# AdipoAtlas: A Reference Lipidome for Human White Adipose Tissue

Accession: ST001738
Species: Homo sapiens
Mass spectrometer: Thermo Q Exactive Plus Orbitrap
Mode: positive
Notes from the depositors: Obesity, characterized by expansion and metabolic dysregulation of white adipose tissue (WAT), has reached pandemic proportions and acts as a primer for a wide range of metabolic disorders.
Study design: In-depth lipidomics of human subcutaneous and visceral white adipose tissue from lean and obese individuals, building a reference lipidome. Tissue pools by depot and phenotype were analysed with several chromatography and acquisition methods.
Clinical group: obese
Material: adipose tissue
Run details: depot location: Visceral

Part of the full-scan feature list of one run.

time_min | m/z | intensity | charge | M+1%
23.08 | 214.084 | 2.1e6 | - | -
23.10 | 159.011 | 2.8e6 | - | -
23.11 | 798.666 | 3.4e6 | - | -
23.11 | 102.092 | 2.5e6 | - | -
23.11 | 839.652 | 1.7e6 | 1 | 53
23.11 | 214.095 | 1.7e6 | 1 | 12
23.12 | 795.717 | 7.6e5 | - | -
23.13 | 160.023 | 1.0e6 | - | -
23.14 | 824.681 | 5.0e6 | 1 | 28
23.14 | 146.980 | 1.4e6 | - | -
23.15 | 799.669 | 1.0e6 | 1 | 25
23.16 | 149.023 | 2.5e6 | - | -
23.18 | 144.982 | 3.0e6 | - | -
23.19 | 118.065 | 1.8e6 | - | -
23.20 | 141.000 | 6.1e6 | - | -
23.20 | 177.055 | 3.0e6 | - | -
23.20 | 149.023 | 2.6e6 | - | -
23.22 | 226.951 | 2.6e6 | - | -
23.22 | 114.092 | 1.4e6 | - | -
23.24 | 849.694 | 5.7e6 | 1 | 62
23.24 | 144.982 | 2.9e6 | - | -
23.24 | 876.713 | 2.8e6 | - | -
23.24 | 865.668 | 1.3e6 | 1 | 59
23.24 | 891.683 | 9.7e5 | 1 | 59
23.25 | 226.951 | 2.6e6 | - | -
23.27 | 102.092 | 3.8e6 | - | -
23.27 | 158.154 | 8.0e5 | - | -
23.28 | 141.000 | 5.5e6 | - | -
23.28 | 223.096 | 1.5e6 | - | -
23.30 | 159.011 | 3.2e6 | - | -
23.30 | 214.084 | 2.0e6 | - | -
23.30 | 114.092 | 1.5e6 | - | -
23.30 | 215.087 | 1.0e6 | - | -
23.30 | 102.092 | 2.9e6 | - | -
23.30 | 160.023 | 9.2e5 | - | -
23.31 | 149.023 | 2.5e6 | - | -
23.32 | 901.725 | 3.3e6 | 1 | 63
23.32 | 177.055 | 2.9e6 | - | -
23.33 | 806.723 | 2.2e6 | 1 | 49
23.33 | 118.065 | 1.9e6 | - | -
23.33 | 877.716 | 8.5e5 | - | -
23.33 | 917.699 | 7.8e5 | 1 | 63
23.34 | 159.011 | 3.2e6 | - | -
23.34 | 780.707 | 1.6e6 | 1 | 62
23.34 | 146.980 | 1.1e6 | - | -
23.35 | 875.709 | 4.4e6 | - | -
23.35 | 811.678 | 6.6e5 | - | -
23.36 | 212.074 | 2.7e6 | - | -
23.36 | 102.092 | 2.2e6 | - | -
23.37 | 144.982 | 2.6e6 | - | -
23.37 | 214.084 | 2.2e6 | - | -
23.37 | 226.951 | 2.6e6 | - | -
23.38 | 833.742 | 1.2e6 | - | -
23.39 | 146.980 | 1.1e6 | 1 | 8
23.40 | 160.023 | 9.7e5 | - | -
23.41 | 149.023 | 2.4e6 | - | -
23.42 | 102.092 | 2.4e6 | - | -
23.42 | 832.738 | 2.2e6 | - | -
23.42 | 920.769 | 1.3e6 | 1 | 71
23.42 | 837.694 | 7.6e5 | 1 | 58
23.43 | 141.000 | 5.8e6 | - | -
23.43 | 214.095 | 1.6e6 | - | -
23.43 | 223.096 | 1.3e6 | - | -
23.43 | 114.092 | 1.5e6 | - | -
23.44 | 226.951 | 2.3e6 | - | -
23.49 | 149.023 | 2.3e6 | - | -
23.50 | 705.582 | 6.7e5 | 1 | 52
23.51 | 100.076 | 6.3e6 | - | -
23.51 | 700.627 | 2.6e6 | 1 | 52
23.51 | 102.092 | 2.6e6 | - | -
23.51 | 121.123 | 1.7e6 | - | -
23.51 | 858.754 | 1.7e6 | 1 | 58
23.51 | 884.770 | 9.7e5 | 1 | 51
23.52 | 825.694 | 6.2e6 | - | -
23.52 | 159.011 | 3.2e6 | - | -
23.52 | 841.667 | 1.1e6 | 1 | 54
23.52 | 827.700 | 1.1e6 | - | -
23.52 | 927.741 | 8.3e5 | 1 | 69
23.54 | 141.000 | 5.5e6 | - | -
23.54 | 159.030 | 1.3e6 | - | -
23.55 | 948.801 | 7.9e5 | - | -
23.56 | 159.011 | 3.2e6 | - | -
23.56 | 149.023 | 2.0e6 | - | -
23.56 | 118.065 | 1.7e6 | - | -
23.59 | 924.792 | 8.9e5 | - | -
23.62 | 922.785 | 4.0e6 | 1 | 68
23.62 | 799.678 | 3.9e6 | 1 | 50
23.62 | 826.697 | 3.5e6 | - | -
23.62 | 121.123 | 1.7e6 | - | -
23.62 | 521.456 | 7.0e5 | 1 | 46
23.62 | 523.472 | 7.0e5 | - | -
23.62 | 867.683 | 1.1e6 | 1 | 69
23.64 | 141.000 | 5.8e6 | - | -
23.64 | 214.095 | 1.6e6 | - | -
23.64 | 159.030 | 1.3e6 | - | -
23.65 | 215.089 | 2.1e6 | - | -
23.68 | 100.076 | 5.8e6 | - | -
23.69 | 159.011 | 3.2e6 | - | -
23.69 | 159.030 | 1.3e6 | - | -
23.70 | 149.023 | 1.8e6 | - | -
